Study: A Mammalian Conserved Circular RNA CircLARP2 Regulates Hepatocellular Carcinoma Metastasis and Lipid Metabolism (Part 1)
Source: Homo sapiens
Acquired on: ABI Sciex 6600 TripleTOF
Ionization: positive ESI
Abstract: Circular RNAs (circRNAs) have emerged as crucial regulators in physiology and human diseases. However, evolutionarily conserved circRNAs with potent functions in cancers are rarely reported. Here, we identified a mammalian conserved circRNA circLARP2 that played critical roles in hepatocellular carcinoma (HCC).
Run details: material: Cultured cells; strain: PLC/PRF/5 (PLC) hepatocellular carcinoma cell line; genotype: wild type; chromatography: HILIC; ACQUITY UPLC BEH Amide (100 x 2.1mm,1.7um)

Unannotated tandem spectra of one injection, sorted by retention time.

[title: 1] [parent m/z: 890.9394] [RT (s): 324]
726.915; 100
644.918; 70
562.915; 44
808.930; 35
808.982; 35
269.001; 26
562.938; 26
187.003; 17
398.939; 17
480.923; 17

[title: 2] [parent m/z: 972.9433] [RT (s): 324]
808.942; 100
890.960; 63
726.941; 53
644.936; 31
784.950; 20
703.000; 15
972.936; 15
186.991; 10
538.970; 10
562.912; 10

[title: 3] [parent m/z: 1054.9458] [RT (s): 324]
972.962; 100
890.947; 98
972.905; 77
808.922; 46
726.922; 23
931.900; 13
268.987; 8
269.010; 8
644.925; 8
726.877; 8

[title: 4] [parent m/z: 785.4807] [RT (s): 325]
292.960; 100
538.960; 74
456.966; 59
128.951; 45
374.967; 41
268.989; 38
620.963; 26
187.001; 14
621.990; 14
539.952; 13

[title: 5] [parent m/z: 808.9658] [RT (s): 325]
644.928; 100
562.928; 71
480.935; 41
726.929; 34
726.963; 21
316.915; 12
269.003; 9
398.930; 9
186.989; 6
645.006; 6

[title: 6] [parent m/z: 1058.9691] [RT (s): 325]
894.952; 100
269.003; 80
432.979; 60
894.977; 60
432.994; 40
433.011; 40
515.006; 40
562.918; 40
784.977; 40
812.954; 40

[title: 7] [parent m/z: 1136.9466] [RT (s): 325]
1054.955; 100
972.953; 69
890.950; 31
890.971; 23
808.965; 16
808.925; 12
1013.996; 11
1013.928; 11
1095.907; 10
269.005; 8

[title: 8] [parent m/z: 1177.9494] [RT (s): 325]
1054.923; 100
1095.930; 100
1136.961; 60
1177.935; 60
268.998; 40
1006.987; 40
1013.906; 40
1136.880; 40
432.988; 20
972.922; 20

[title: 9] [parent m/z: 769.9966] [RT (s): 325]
268.996; 100
433.003; 75
269.019; 50
269.040; 25
286.982; 25
432.985; 25
433.026; 25
448.969; 25
514.997; 25
515.035; 25

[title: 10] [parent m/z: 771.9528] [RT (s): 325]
268.991; 100
269.005; 67
128.946; 33
186.985; 33
187.003; 33
269.012; 33
525.961; 33
651.073; 33

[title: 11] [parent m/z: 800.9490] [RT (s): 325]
554.938; 100
308.931; 45
268.991; 34
538.953; 34
554.911; 34
554.951; 34
636.945; 34
292.974; 22
374.962; 22
390.982; 22

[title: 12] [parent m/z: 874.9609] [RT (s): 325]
268.998; 100
531.000; 60
268.980; 40
284.958; 40
448.966; 40
514.997; 40
104.985; 20
120.958; 20
186.989; 20
202.970; 20

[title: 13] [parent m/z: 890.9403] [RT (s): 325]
644.931; 100
726.944; 89
644.974; 47
562.914; 47
808.925; 45
808.969; 27
269.007; 16
480.916; 16
398.908; 11
480.898; 11

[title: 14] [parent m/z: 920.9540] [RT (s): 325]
268.996; 100
186.997; 67
269.017; 33
269.990; 33
270.004; 33
432.976; 33
620.970; 33
653.068; 33
674.924; 33
674.961; 33

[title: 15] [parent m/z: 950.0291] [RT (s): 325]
785.997; 100
703.979; 73
868.002; 68
621.975; 54
620.970; 32
784.969; 29
702.973; 28
868.051; 19
268.998; 18
538.963; 17

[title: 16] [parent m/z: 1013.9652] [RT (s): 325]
890.976; 100
269.003; 67
514.984; 67
849.955; 67
890.925; 67
931.925; 67
972.983; 67
186.989; 33
268.989; 33
432.994; 33

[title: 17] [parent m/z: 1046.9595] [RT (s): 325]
882.961; 100
800.947; 62
964.952; 34
866.971; 30
964.983; 23
965.026; 23
882.911; 23
269.010; 18
718.912; 18
718.946; 18

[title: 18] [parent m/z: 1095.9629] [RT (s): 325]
972.931; 100
1013.942; 100
1054.937; 100
931.921; 50
931.994; 50
932.028; 50
932.461; 50
972.909; 50
1054.868; 50
1054.900; 50

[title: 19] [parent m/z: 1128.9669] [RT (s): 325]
964.978; 100
1047.001; 71
882.978; 66
882.945; 53
1046.915; 53
1046.942; 46
800.939; 37
948.968; 37
883.011; 37
866.983; 28

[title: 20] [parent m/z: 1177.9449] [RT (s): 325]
1095.958; 100
1054.992; 75
1013.955; 50
1054.900; 50
1054.928; 50
1055.425; 50
1095.916; 50
1096.014; 50
1096.428; 50
1136.885; 50

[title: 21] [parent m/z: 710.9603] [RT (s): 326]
284.977; 100
268.991; 60
202.978; 45
284.958; 45
186.987; 30
269.005; 30
300.936; 30
300.963; 30
448.970; 30
464.938; 30

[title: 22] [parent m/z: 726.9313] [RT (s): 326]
480.926; 100
562.925; 87
480.947; 84
398.917; 64
316.915; 27
644.953; 21
269.014; 13
292.958; 13
128.963; 9
186.993; 9

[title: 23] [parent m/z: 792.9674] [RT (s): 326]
268.991; 100
186.991; 67
268.982; 67
284.968; 67
284.989; 67
448.982; 67
449.000; 67
464.956; 67
546.960; 67
104.992; 33

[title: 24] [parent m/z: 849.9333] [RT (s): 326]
268.991; 100
292.960; 100
604.069; 100
644.957; 100
685.947; 100
726.915; 100
104.992; 50
128.947; 50
186.985; 50
268.980; 50

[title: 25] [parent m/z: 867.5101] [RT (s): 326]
538.964; 100
269.001; 86
702.981; 65
620.978; 60
292.955; 58
621.976; 47
456.973; 46
703.969; 41
186.987; 37
374.968; 32

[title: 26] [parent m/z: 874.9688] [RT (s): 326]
268.998; 100
284.960; 48
433.003; 48
546.950; 48
186.991; 32
448.967; 32
464.950; 32
120.962; 16
202.958; 16
269.012; 16

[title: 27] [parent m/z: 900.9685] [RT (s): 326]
269.005; 100
268.991; 80
572.958; 80
490.972; 60
408.974; 40
514.978; 40
515.010; 40
572.080; 40
572.988; 40
596.985; 40

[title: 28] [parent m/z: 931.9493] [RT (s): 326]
268.987; 100
808.918; 75
808.946; 75
186.993; 50
269.005; 50
726.907; 50
726.960; 50
767.910; 50
767.925; 50
808.982; 50

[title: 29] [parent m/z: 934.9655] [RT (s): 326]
269.005; 100
606.984; 100
770.993; 100
852.969; 100
433.015; 67
620.967; 67
688.961; 67
702.959; 67
770.927; 67
770.962; 67

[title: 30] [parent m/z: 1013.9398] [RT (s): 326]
849.910; 100
269.005; 75
890.930; 75
890.997; 75
931.934; 75
972.980; 75
186.985; 50
268.984; 50
808.958; 50
849.951; 50

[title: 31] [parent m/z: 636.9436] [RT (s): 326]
308.938; 100
144.924; 38
226.988; 23
292.960; 23
390.997; 23
144.939; 15
186.999; 15
268.994; 15
390.977; 15
391.024; 15

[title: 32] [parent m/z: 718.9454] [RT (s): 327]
390.930; 100
308.928; 89
292.958; 53
374.968; 53
472.910; 53
433.018; 40
472.944; 40
308.963; 39
144.927; 26
292.970; 26

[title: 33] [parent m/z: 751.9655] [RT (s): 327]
268.996; 100
269.010; 100
202.968; 75
104.997; 50
120.967; 50
186.993; 50
284.970; 50
292.950; 50
433.006; 50
284.987; 25

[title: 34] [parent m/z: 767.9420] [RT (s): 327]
268.998; 100
104.995; 50
128.951; 50
268.984; 50
292.948; 50
292.958; 50
433.015; 50
186.993; 25
358.018; 25
514.988; 25

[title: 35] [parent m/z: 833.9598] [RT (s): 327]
284.977; 100
268.998; 75
187.005; 50
448.991; 50
587.874; 50
120.961; 25
186.985; 25
202.960; 25
202.972; 25
284.949; 25

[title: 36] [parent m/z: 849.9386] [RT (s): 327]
269.008; 100
685.947; 75
186.995; 50
292.958; 50
604.010; 50
726.922; 50
128.949; 25
358.029; 25
603.907; 25
644.939; 25

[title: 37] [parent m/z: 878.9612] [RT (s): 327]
268.996; 100
186.993; 24
292.965; 18
632.965; 18
714.947; 18
714.980; 18
104.991; 12
350.988; 12
432.977; 12
433.000; 12

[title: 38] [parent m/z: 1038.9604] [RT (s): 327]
268.991; 100
433.021; 100
186.995; 67
284.968; 67
284.979; 67
432.997; 67
448.970; 67
515.010; 67
530.981; 67
531.007; 67

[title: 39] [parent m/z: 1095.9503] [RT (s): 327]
972.936; 100
1054.965; 100
1013.925; 99
1013.997; 99
931.900; 75
931.939; 75
268.994; 50
850.021; 50
931.973; 50
932.012; 50

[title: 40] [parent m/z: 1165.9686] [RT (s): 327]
1042.937; 100
1042.982; 100
1001.942; 80
1083.990; 80
1124.987; 80
514.997; 60
1002.009; 60
1043.009; 60
269.003; 40
919.949; 40

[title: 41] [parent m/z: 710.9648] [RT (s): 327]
284.962; 100
268.993; 80
464.961; 60
104.994; 40
187.004; 40
300.938; 40
448.969; 40
465.089; 40
465.101; 40
486.966; 40

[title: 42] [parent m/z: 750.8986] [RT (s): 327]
586.882; 100
586.913; 85
504.880; 76
504.902; 46
186.989; 30
269.000; 30
668.881; 30
128.950; 15
186.999; 15
268.984; 15

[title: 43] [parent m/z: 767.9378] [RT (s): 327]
269.000; 100
292.945; 57
128.947; 38
128.957; 38
186.987; 38
292.969; 38
358.044; 38
522.055; 38
104.989; 19
186.995; 19

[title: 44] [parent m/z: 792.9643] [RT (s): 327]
284.984; 100
186.997; 67
202.972; 67
268.982; 67
269.000; 67
284.965; 67
448.975; 67
464.974; 67
785.024; 67
202.956; 33

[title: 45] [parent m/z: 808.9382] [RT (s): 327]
562.928; 100
644.921; 80
480.907; 49
726.925; 37
726.955; 32
269.007; 19
398.927; 19
186.993; 11
292.945; 11
292.965; 11

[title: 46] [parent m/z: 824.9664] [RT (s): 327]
578.980; 100
578.957; 67
660.931; 50
268.982; 34
268.996; 34
398.919; 34
496.958; 34
578.930; 34
644.953; 34
660.978; 34

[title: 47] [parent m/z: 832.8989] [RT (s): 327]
668.910; 100
668.867; 66
586.913; 57
586.896; 55
504.887; 31
750.886; 31
269.000; 21
504.918; 21
750.940; 21
188.003; 10

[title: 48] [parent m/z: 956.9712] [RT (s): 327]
268.998; 100
284.972; 100
710.957; 60
104.991; 40
186.991; 40
187.006; 40
202.970; 40
432.994; 40
433.011; 40
448.963; 40

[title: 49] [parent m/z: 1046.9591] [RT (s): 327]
882.936; 100
882.999; 98
800.963; 73
718.938; 56
964.952; 56
800.935; 41
964.934; 41
702.984; 33
784.953; 33
867.012; 33

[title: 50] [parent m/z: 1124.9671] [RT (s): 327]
1004.954; 100
960.936; 80
1042.981; 80
1001.976; 80
269.000; 60
1043.017; 60
433.014; 40
919.956; 40
960.953; 40
960.992; 40

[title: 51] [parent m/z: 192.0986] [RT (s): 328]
192.102; 100

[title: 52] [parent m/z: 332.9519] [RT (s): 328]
128.950; 100

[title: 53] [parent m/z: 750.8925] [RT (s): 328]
586.896; 100
504.893; 55
586.865; 51
128.955; 31
668.867; 31
586.916; 30
586.926; 30
186.989; 20
268.980; 20
269.003; 20

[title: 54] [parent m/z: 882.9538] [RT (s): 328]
636.927; 100
718.934; 67
554.944; 67
620.977; 40
308.953; 32
538.947; 32
538.973; 32
800.959; 32
718.987; 32
390.954; 24

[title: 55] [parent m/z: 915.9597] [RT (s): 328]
284.977; 100
751.903; 100
269.003; 80
120.965; 40
202.964; 40
432.994; 40
751.930; 40
833.910; 40
833.955; 40
104.988; 20

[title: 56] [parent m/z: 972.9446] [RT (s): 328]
890.950; 100
808.929; 98
726.933; 80
644.931; 38
972.930; 25
644.910; 19
849.913; 17
849.950; 17
269.000; 14
186.995; 10

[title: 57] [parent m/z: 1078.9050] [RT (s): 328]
996.925; 100
914.879; 80
914.925; 60
1078.919; 60
269.003; 40
832.904; 40
832.932; 40
996.823; 40
996.961; 40
104.991; 20

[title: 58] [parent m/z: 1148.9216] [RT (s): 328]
1107.927; 100
1066.979; 75
1088.931; 75
1025.906; 50
1066.887; 50
1066.942; 50
1088.972; 50
186.995; 25
268.998; 25
902.894; 25

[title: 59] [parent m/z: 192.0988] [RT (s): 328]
192.099; 100
84.084; 9

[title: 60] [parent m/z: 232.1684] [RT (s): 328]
161.085; 100
232.164; 87
160.079; 21
72.081; 11
133.083; 11

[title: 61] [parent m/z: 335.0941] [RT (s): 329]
335.098; 100
104.998; 25
203.046; 25
205.972; 25
317.083; 25

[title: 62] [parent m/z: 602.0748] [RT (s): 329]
356.080; 100
356.053; 67
192.099; 54
192.060; 27
268.996; 27
274.049; 27
128.947; 14
144.919; 14
250.937; 14
269.008; 14

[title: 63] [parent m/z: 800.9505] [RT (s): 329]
554.945; 100
472.935; 75
308.936; 54
472.956; 54
538.954; 54
292.951; 40
390.933; 40
636.977; 40
268.996; 27
308.921; 27

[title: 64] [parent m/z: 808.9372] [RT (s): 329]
644.925; 100
562.925; 95
480.917; 58
726.960; 37
269.001; 23
186.999; 14
316.920; 14
398.900; 14
398.914; 14
398.934; 14

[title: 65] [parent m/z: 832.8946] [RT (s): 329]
668.878; 100
586.873; 54
750.883; 47
586.893; 40
750.914; 32
668.947; 32
128.952; 16
422.890; 16
504.868; 16
586.941; 16

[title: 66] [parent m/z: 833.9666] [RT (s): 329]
284.968; 100
186.993; 75
269.005; 75
669.896; 75
104.997; 50
120.961; 50
128.952; 50
669.918; 50
751.873; 50
751.915; 50

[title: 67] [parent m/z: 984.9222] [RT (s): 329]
902.942; 100
861.915; 80
902.895; 80
779.931; 60
861.874; 60
269.001; 40
820.904; 40
820.980; 40
821.061; 40
842.977; 40

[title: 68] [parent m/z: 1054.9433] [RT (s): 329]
972.941; 100
890.947; 75
890.914; 69
808.954; 30
1054.934; 30
808.986; 24
726.938; 21
726.964; 17
891.015; 17
268.992; 13

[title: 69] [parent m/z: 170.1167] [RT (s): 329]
84.972; 100
128.067; 50

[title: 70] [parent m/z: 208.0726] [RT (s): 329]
208.069; 100

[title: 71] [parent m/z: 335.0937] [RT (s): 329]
203.048; 100
205.980; 100
171.020; 50
185.029; 50
245.077; 50
317.075; 50
317.105; 50

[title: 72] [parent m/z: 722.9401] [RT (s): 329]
268.989; 100
128.947; 67
128.959; 67
144.927; 67
312.036; 67
104.989; 33
120.958; 33
186.995; 33
284.961; 33
284.980; 33

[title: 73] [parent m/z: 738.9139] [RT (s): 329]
128.952; 100
269.003; 75
292.958; 50
432.936; 50
514.934; 50
104.991; 25
186.997; 25
324.021; 25
329.026; 25
340.052; 25

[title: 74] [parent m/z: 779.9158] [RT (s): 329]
128.955; 100
186.997; 67
268.987; 67
269.001; 67
615.928; 67
656.932; 67
292.953; 33
292.970; 33
450.967; 33
451.976; 33

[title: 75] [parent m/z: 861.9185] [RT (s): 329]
697.931; 100
128.954; 67
269.008; 67
656.914; 67
738.955; 67
779.935; 67
186.999; 33
268.978; 33
268.992; 33
292.955; 33

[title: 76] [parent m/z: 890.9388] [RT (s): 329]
726.938; 100
644.943; 56
562.925; 47
808.938; 37
268.996; 30
480.944; 12
767.918; 12
808.998; 11
292.953; 9
767.929; 9

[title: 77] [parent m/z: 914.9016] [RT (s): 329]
750.887; 100
832.921; 97
668.907; 96
668.871; 61
791.942; 49
668.940; 49
832.954; 49
586.880; 37
914.888; 37
269.001; 25

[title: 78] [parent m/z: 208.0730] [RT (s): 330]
208.077; 100

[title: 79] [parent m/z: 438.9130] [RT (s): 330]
274.917; 100
128.959; 69
234.920; 69
193.101; 28
316.915; 28
316.930; 28
357.054; 28
192.099; 14
293.030; 14
333.048; 14

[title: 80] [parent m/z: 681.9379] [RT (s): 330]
292.963; 100
186.997; 65
269.012; 65
374.962; 65
268.989; 49
293.966; 49
375.983; 49
128.947; 33
292.984; 33
375.956; 33

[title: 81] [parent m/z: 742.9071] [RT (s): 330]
578.981; 100
496.943; 80
578.941; 80
316.928; 60
332.945; 60
414.963; 60
292.953; 40
332.889; 40
414.889; 40
456.967; 40

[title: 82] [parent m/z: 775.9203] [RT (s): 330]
268.996; 100
515.013; 100
186.989; 50
284.953; 50
292.946; 50
432.988; 50
529.939; 50
529.997; 50
551.930; 50
633.942; 50

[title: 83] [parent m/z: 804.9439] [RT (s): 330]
602.902; 100
202.974; 50
268.991; 50
269.001; 50
722.885; 50

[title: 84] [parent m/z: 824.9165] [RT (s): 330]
496.981; 100
578.924; 100
578.954; 100
660.925; 100
496.902; 67
496.927; 67
496.949; 67
578.880; 67
660.863; 67
660.885; 67

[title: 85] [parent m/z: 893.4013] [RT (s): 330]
863.388; 100
863.409; 75
186.997; 50
516.025; 50
750.875; 50
750.925; 50
863.496; 50
268.980; 25
298.013; 25
504.900; 25

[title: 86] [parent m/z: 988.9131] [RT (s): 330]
824.927; 100
906.902; 100
742.953; 75
906.940; 75
906.991; 75
742.895; 50
742.968; 50
824.862; 50
824.951; 50
906.856; 50

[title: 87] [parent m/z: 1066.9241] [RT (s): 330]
943.924; 100
943.942; 67
984.926; 67
656.939; 33
821.113; 33
902.916; 33
924.874; 33
943.959; 33
984.952; 33
1006.908; 33

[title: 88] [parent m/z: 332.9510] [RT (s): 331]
128.951; 100
144.929; 6

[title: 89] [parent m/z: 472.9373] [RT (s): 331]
144.929; 100
226.986; 51
128.954; 27
144.985; 27
186.995; 20
62.981; 13
62.985; 13
144.973; 13
104.992; 7
226.286; 7

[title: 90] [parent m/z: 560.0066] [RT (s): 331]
149.994; 100
314.002; 79
298.028; 35
134.021; 32
128.957; 15
231.995; 15
284.982; 15
120.958; 5
216.024; 5
284.963; 5

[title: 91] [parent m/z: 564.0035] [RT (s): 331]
318.004; 100
235.998; 88
128.955; 42
153.990; 42
187.001; 28
268.998; 28
316.905; 28
316.920; 28
317.927; 28
441.985; 28

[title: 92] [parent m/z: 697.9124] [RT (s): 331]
128.959; 100
134.023; 67
186.997; 67
533.893; 67
533.932; 67
615.928; 67
104.995; 33
176.018; 33
268.996; 33
292.948; 33

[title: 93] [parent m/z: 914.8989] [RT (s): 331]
750.902; 100
668.889; 40
668.867; 39
832.897; 31
832.917; 31
668.911; 23
750.979; 23
832.848; 23
586.914; 15
832.970; 15

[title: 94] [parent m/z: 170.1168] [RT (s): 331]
170.115; 100
110.069; 24
83.068; 16
128.068; 16
128.081; 8

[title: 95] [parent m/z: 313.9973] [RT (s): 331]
149.988; 100
134.024; 32
211.978; 16

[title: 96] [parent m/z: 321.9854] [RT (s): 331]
128.954; 100

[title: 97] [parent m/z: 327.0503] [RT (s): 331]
134.016; 100

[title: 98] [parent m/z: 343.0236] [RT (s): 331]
149.988; 100
134.016; 22
176.036; 15
128.951; 7

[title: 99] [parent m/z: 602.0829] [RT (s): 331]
356.082; 100
327.051; 96
134.020; 34
245.039; 26
298.016; 7
298.033; 7
438.064; 5
438.079; 5
128.951; 4
216.022; 4

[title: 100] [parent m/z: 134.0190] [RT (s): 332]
58.066; 100
68.055; 100

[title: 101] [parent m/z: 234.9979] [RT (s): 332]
120.970; 100
119.006; 67
97.027; 33
119.014; 33
128.939; 33

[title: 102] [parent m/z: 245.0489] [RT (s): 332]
134.018; 100

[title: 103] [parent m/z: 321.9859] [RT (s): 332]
128.951; 100
84.963; 4

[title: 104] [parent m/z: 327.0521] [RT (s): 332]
134.016; 100

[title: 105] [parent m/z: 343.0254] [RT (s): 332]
149.990; 100
134.016; 70

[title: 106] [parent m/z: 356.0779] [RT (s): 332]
134.018; 100

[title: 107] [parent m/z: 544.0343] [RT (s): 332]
134.016; 100
298.016; 65
351.007; 27
128.947; 14
216.022; 11
321.986; 11
245.055; 7
356.077; 7
186.989; 4
268.982; 4

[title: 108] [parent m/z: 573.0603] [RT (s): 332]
327.051; 100
134.015; 69
351.007; 35
298.045; 32
298.025; 29
245.041; 27
128.955; 19
245.065; 19
462.027; 15
490.962; 15

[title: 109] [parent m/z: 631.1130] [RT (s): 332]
356.077; 100
327.043; 29
134.023; 12
467.115; 10
245.046; 10
549.107; 5
357.075; 3
438.073; 3
462.048; 3
573.052; 3

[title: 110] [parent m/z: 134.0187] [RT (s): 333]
44.048; 100
68.047; 50
86.058; 50

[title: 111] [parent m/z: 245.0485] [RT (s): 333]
134.018; 100

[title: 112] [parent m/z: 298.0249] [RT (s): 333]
134.016; 100
124.935; 5
142.950; 5
256.980; 3

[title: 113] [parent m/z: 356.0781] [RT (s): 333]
134.018; 100

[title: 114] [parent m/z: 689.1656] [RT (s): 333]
356.077; 100
467.109; 34
578.135; 28
245.052; 5

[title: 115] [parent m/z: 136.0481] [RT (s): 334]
43.029; 100

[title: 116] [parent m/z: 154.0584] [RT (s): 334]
136.049; 100

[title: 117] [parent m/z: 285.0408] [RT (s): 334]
136.046; 100
154.055; 13
134.019; 7

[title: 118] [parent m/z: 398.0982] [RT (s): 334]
176.038; 100
134.018; 23
287.070; 6
